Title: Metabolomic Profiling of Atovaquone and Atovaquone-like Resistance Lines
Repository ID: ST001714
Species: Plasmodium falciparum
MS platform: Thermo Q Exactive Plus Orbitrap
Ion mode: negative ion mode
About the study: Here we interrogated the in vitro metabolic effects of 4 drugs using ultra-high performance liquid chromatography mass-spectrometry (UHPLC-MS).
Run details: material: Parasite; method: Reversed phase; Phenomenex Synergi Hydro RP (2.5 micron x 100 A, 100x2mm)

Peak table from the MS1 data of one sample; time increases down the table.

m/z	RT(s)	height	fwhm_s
465.297	1204	1.0e5	11
269.212	1204	7.0e4	6
277.164	1204	6.2e4	9
839.758	1204	5.5e4	4
668.559	1204	4.9e4	4
723.601	1204	4.5e4	16
415.354	1204	2.7e5	7
332.200	1204	2.2e5	6
451.318	1204	1.8e5	11
387.242	1204	1.6e5	15
329.281	1204	1.2e5	14
323.271	1204	8.2e4	6
391.310	1204	7.2e4	7
350.217	1204	7.1e4	5
335.234	1204	6.9e4	12
429.253	1204	5.8e4	6
636.531	1204	5.5e4	8
263.165	1205	1.5e5	6
453.297	1205	1.5e5	8
616.544	1205	1.3e5	6
660.551	1205	1.2e5	6
659.555	1205	6.0e4	6
405.276	1205	1.3e5	17
484.376	1205	1.0e5	7
314.234	1206	2.1e5	6
426.359	1206	7.2e4	7
468.963	1206	6.1e4	5
429.370	1207	1.9e5	9
429.297	1207	1.6e5	18
310.239	1207	1.5e5	6
460.332	1207	8.4e4	7
330.265	1207	7.6e4	8
253.142	1207	7.5e4	11
377.258	1207	6.2e4	11
265.200	1207	5.9e4	13
508.412	1207	5.8e4	6
493.365	1207	9.3e4	7
465.370	1207	7.0e4	14
467.385	1207	6.6e4	11
397.380	1207	5.7e4	7
511.412	1207	5.6e4	6
341.281	1207	4.9e4	11
395.328	1207	4.4e4	20
405.253	1208	1.5e5	15
638.548	1208	1.0e5	6
433.357	1208	1.0e5	8
481.401	1208	9.1e4	8
345.232	1208	1.3e5	5
445.320	1208	9.1e4	8
361.250	1208	8.8e4	6
352.213	1208	7.2e4	8
968.638	1208	5.9e4	4
313.222	1208	5.2e4	7
430.373	1208	4.9e4	10
401.302	1209	1.9e5	9
473.125	1209	1.5e5	5
309.255	1209	1.3e5	7
417.253	1209	7.2e4	8
347.211	1210	5.5e4	7
371.292	1210	2.2e5	15
350.234	1210	2.1e5	11
381.276	1210	1.8e5	7
371.255	1210	1.8e5	8
494.396	1210	1.7e5	8
449.302	1210	1.6e5	26
441.297	1210	1.5e5	7
322.239	1210	1.3e5	12
449.080	1210	8.3e4	6
486.428	1210	7.0e4	7
310.197	1210	5.6e4	7
360.276	1210	4.9e4	11
416.277	1211	1.3e5	6
485.233	1211	1.2e5	6
461.303	1211	1.0e5	7
612.569	1211	7.6e4	9
532.425	1211	6.6e4	9
537.427	1211	6.2e4	9
580.433	1211	5.3e4	7
443.313	1211	4.4e4	51
556.470	1211	1.4e5	9
444.308	1211	6.8e4	10
285.207	1212	9.8e4	6
257.176	1212	4.6e4	5
396.276	1213	2.8e5	9
334.239	1213	1.6e5	10
420.264	1213	5.8e4	10
375.236	1213	5.5e4	5
392.258	1213	5.1e4	8
424.271	1213	4.8e4	41
443.386	1213	1.3e5	27
376.232	1213	1.2e5	7
257.166	1213	6.7e4	6
257.212	1213	6.1e4	9
407.269	1213	5.7e4	12
416.302	1213	4.8e4	7
408.276	1214	1.2e5	13
384.232	1214	7.4e4	6
348.276	1215	7.9e4	6
529.347	1215	5.2e4	7
262.181	1216	1.6e5	6
